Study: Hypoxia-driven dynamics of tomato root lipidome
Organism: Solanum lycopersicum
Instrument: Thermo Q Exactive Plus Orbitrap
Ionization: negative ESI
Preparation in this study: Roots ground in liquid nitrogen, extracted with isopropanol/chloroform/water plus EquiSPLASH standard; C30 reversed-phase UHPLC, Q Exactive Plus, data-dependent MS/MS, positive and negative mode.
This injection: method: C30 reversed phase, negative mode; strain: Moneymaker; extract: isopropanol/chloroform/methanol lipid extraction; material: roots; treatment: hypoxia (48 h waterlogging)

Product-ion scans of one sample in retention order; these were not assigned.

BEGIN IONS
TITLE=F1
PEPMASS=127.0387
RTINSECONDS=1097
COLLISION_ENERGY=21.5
70.940 100
70.943 30
83.049 56
127.039 38
END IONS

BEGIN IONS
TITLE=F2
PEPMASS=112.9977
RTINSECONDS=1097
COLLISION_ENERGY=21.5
68.994 100
END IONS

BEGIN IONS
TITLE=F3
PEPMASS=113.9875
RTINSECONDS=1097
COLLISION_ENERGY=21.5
59.049 5
68.994 100
69.998 87
97.930 22
113.988 19
END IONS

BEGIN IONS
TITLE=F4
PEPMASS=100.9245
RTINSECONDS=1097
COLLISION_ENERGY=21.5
99.924 34
100.902 1
100.925 33
100.932 100
100.966 1
END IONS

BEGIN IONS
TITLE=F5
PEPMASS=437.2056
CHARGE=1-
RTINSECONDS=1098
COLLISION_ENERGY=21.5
68.994 10
112.984 100
END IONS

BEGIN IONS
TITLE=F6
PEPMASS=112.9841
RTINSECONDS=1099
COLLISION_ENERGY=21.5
68.994 100
112.984 10
END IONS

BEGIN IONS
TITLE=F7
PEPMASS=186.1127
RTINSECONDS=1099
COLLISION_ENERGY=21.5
59.012 3
125.096 70
139.888 3
142.897 15
158.892 24
169.086 3
186.113 100
END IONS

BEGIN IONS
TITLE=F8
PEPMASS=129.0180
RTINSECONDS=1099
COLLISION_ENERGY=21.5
50.934 19
73.001 21
85.028 70
93.094 21
99.924 66
101.023 43
129.018 100
END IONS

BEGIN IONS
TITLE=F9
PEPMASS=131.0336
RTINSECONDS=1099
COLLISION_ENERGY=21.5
53.994 6
69.033 6
85.064 25
87.044 42
98.938 6
99.924 32
106.989 8
113.022 6
113.925 100
131.033 20
END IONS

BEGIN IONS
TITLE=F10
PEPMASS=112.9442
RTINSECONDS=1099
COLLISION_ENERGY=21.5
68.994 100
END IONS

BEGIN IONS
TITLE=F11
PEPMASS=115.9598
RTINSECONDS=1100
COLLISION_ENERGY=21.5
99.924 100
END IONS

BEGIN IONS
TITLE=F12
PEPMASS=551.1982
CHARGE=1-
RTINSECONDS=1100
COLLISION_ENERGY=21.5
68.994 9
112.984 100
END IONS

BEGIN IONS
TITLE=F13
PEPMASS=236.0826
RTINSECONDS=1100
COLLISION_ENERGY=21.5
87.923 8
91.930 26
103.918 26
145.929 12
162.892 9
174.009 23
176.024 72
178.040 100
203.941 17
204.940 28
236.083 17
END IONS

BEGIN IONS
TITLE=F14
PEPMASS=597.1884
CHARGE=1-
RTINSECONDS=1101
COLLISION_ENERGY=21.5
100.932 17
112.984 13
115.919 52
158.974 100
END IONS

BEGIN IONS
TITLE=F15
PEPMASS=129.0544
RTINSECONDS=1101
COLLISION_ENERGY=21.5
75.076 21
85.028 100
99.924 82
101.023 55
129.054 42
END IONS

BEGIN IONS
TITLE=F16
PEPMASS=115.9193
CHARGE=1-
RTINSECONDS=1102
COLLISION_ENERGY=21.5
99.924 11
115.919 100
END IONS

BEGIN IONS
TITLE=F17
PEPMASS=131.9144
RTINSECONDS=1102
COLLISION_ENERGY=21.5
99.924 6
100.932 5
115.919 100
END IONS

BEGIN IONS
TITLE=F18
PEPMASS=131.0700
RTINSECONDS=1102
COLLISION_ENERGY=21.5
85.064 19
86.067 7
87.044 58
98.938 8
99.924 40
113.023 8
113.925 100
131.070 33
END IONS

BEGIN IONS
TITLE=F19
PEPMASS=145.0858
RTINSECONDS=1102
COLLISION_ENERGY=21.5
83.049 4
99.924 5
100.932 64
101.059 4
101.932 7
115.919 100
116.919 11
116.927 5
END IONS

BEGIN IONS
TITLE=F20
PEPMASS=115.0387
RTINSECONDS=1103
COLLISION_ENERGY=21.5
68.994 19
97.930 10
99.924 100
END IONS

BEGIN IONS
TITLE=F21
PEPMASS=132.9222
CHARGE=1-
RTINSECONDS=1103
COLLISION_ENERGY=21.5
100.932 8
115.919 100
116.919 5
132.922 21
END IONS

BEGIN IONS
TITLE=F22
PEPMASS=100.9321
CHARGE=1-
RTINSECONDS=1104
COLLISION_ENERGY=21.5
99.924 28
100.898 1
100.925 28
100.932 100
100.963 1
END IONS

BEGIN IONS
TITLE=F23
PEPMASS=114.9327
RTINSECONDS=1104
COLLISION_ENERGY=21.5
68.994 20
97.930 10
99.924 71
114.933 100
END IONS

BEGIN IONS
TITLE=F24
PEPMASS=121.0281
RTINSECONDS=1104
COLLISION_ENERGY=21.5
70.899 12
94.028 7
103.891 2
121.028 100
END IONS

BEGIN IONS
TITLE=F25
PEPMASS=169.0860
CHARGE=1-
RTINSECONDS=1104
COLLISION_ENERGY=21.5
71.049 9
83.049 5
97.064 8
125.059 6
125.096 100
169.086 43
END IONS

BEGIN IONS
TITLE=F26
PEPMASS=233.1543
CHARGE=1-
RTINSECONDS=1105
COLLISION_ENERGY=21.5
66.990 1
69.942 1
83.049 2
121.999 1
159.065 2
188.942 2
200.939 2
201.940 2
233.154 100
END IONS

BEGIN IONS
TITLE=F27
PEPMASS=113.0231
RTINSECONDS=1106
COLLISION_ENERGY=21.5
68.994 100
END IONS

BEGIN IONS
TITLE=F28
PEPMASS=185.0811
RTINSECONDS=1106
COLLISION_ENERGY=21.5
71.097 16
123.080 6
125.096 19
138.890 5
139.888 6
140.899 68
141.091 67
141.903 6
156.894 100
167.071 7
185.081 46
END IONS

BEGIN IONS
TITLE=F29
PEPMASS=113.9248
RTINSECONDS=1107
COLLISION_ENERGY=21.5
68.994 61
69.998 56
97.930 11
113.925 100
END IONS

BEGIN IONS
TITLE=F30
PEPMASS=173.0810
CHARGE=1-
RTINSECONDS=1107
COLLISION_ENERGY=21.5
59.012 6
71.012 2
99.924 14
100.932 4
111.080 55
115.919 11
116.927 18
127.111 3
129.091 5
129.878 19
155.885 3
156.894 3
173.081 100
END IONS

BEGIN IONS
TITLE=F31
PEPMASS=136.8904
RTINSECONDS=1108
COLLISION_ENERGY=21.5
52.974 2
93.033 23
108.922 3
136.890 100
END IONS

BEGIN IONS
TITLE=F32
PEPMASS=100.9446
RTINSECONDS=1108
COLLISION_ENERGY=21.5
71.027 100
END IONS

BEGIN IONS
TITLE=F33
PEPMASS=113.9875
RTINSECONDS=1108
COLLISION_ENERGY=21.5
68.994 100
69.998 89
97.930 23
113.987 15
END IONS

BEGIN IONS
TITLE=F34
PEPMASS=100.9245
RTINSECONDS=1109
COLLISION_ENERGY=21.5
83.929 2
100.925 100
END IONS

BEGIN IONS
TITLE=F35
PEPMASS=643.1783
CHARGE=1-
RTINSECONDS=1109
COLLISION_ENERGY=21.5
100.932 24
115.919 50
158.974 100
391.411 4
END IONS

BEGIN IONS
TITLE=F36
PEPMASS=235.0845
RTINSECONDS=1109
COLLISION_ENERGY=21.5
66.051 13
66.990 15
90.932 67
102.932 28
106.928 18
128.984 34
145.016 100
146.958 76
159.883 24
160.892 23
173.011 25
176.023 17
178.040 18
202.939 69
END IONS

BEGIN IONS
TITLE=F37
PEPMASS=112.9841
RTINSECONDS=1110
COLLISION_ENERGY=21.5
68.994 100
112.984 10
END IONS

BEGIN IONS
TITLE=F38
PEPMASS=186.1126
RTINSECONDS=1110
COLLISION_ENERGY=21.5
125.096 61
127.888 3
139.888 5
141.904 4
142.897 14
158.892 24
186.112 100
END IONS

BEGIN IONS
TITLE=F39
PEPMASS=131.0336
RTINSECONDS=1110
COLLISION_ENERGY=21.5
59.012 6
85.064 21
87.044 50
99.924 30
113.022 7
113.925 100
131.033 22
END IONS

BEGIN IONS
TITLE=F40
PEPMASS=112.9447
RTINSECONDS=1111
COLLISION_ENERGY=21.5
68.994 100
END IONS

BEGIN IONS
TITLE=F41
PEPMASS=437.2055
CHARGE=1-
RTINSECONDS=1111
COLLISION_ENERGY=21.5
68.994 8
112.984 100
175.994 4
END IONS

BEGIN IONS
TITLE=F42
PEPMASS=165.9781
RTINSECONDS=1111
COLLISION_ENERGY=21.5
50.906 3
52.044 3
56.065 3
101.071 3
165.978 100
END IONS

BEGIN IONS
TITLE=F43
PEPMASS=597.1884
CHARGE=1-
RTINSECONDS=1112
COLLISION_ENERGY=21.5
100.932 19
112.984 13
115.919 39
158.974 100
END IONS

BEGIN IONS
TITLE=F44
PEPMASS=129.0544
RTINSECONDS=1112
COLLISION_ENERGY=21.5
75.921 33
84.937 28
85.028 100
99.924 97
129.055 52
END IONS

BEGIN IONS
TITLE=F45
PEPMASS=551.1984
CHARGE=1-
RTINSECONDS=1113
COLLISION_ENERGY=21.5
68.994 12
112.984 100
END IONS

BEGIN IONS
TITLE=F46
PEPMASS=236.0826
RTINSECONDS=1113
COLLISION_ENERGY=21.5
86.911 8
86.917 9
91.930 25
103.919 26
107.925 11
145.931 9
162.892 10
174.008 23
176.024 61
178.040 100
203.941 18
204.940 30
236.083 25
END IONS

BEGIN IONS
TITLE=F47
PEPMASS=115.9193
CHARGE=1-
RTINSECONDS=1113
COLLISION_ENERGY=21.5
70.446 2
97.930 1
99.924 13
115.919 100
END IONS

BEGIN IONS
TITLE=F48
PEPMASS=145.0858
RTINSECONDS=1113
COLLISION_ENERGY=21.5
83.049 5
99.924 7
100.932 55
101.059 5
101.932 7
115.919 100
116.919 12
116.927 5
END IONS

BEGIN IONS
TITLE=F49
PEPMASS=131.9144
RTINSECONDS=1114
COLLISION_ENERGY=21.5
99.924 8
100.932 7
115.919 100
END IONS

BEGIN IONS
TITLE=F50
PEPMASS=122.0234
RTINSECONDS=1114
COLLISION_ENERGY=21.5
71.094 17
71.099 10
71.972 5
94.028 35
119.955 5
122.023 100
END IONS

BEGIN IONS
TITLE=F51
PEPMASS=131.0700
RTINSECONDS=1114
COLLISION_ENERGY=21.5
69.940 22
69.944 48
84.040 7
85.064 26
87.044 49
91.006 5
98.938 8
99.924 42
113.925 100
131.070 38
END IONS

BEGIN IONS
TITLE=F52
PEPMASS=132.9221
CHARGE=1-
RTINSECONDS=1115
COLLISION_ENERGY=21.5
100.932 7
115.919 100
116.920 4
132.922 19
END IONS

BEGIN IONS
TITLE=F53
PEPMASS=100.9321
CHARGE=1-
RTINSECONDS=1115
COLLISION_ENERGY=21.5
99.924 35
100.902 1
100.925 35
100.932 100
100.966 1
101.023 1
END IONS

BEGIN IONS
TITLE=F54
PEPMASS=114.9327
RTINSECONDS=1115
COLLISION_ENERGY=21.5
68.994 27
97.930 12
99.924 70
114.933 100
END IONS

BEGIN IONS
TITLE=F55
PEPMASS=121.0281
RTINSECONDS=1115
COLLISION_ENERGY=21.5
70.900 10
78.880 2
94.028 5
121.028 100
END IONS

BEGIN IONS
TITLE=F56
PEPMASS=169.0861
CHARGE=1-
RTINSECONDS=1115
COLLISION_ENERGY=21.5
71.049 7
125.059 10
125.096 100
169.086 40
END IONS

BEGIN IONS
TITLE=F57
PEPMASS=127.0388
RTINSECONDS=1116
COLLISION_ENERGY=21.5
54.364 7
58.617 7
64.814 7
66.411 8
69.343 45
69.347 100
83.049 19
97.266 17
97.759 7
104.029 7
111.713 7
127.039 20
END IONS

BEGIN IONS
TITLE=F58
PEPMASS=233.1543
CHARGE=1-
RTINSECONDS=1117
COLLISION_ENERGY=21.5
63.896 1
83.049 1
97.064 2
159.065 1
159.893 1
188.941 3
200.939 2
233.154 100
END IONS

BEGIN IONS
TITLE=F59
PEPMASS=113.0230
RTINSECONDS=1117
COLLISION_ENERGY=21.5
68.994 100
END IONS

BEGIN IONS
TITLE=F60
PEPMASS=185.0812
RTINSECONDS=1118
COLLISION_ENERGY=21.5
60.991 6
97.064 5
109.048 6
115.894 6
123.080 13
125.096 25
127.888 11
138.890 6
139.888 9
140.899 68
141.091 75
156.894 100
177.140 5
185.081 48
END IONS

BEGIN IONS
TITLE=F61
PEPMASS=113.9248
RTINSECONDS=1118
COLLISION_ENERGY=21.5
68.994 97
69.998 85
97.930 12
113.925 100
END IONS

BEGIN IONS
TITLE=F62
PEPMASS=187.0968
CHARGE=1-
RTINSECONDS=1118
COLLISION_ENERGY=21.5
99.924 2
125.096 42
126.100 2
142.897 8
143.070 2
143.107 2
143.898 9
158.892 12
159.893 14
169.086 2
187.097 100
END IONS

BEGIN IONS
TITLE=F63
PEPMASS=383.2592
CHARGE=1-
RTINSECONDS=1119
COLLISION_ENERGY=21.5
115.146 1
383.259 100
END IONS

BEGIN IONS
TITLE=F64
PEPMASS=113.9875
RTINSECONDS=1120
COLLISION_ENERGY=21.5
59.049 4
68.994 100
69.998 84
97.930 14
113.988 17
END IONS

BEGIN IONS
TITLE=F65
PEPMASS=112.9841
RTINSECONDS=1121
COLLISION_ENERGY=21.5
68.994 100
112.984 10
END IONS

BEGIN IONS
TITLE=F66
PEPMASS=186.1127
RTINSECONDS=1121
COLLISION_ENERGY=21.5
125.096 66
127.888 4
139.889 3
141.904 5
142.095 4
142.897 8
158.892 18
186.113 100
END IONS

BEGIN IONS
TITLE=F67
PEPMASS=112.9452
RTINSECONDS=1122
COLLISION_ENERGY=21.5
68.994 100
END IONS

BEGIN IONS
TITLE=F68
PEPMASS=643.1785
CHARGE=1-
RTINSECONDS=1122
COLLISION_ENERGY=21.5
100.932 19
115.919 42
158.974 100
END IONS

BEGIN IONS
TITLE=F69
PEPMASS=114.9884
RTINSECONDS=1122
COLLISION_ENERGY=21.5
68.994 33
71.032 11
97.930 13
99.924 100
END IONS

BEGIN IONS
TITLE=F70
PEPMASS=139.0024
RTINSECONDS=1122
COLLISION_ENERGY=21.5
79.076 25
81.034 22
102.878 24
111.007 100
116.993 23
139.004 86
END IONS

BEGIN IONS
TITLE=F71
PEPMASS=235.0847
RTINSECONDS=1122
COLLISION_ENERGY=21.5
90.932 53
102.932 40
103.919 23
106.927 32
128.984 24
145.016 100
146.959 74
160.891 24
161.937 18
173.011 28
202.939 42
203.941 21
END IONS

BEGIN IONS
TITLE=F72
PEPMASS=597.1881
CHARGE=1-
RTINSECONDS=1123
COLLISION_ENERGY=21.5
100.932 20
112.984 11
115.919 41
158.974 100
END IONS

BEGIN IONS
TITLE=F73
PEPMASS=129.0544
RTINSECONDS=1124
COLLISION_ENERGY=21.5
84.983 25
85.028 100
99.924 42
101.023 38
113.892 21
129.054 38
END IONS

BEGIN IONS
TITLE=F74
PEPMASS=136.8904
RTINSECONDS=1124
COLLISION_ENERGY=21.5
71.098 9
71.102 5
93.033 23
95.039 3
136.890 100
END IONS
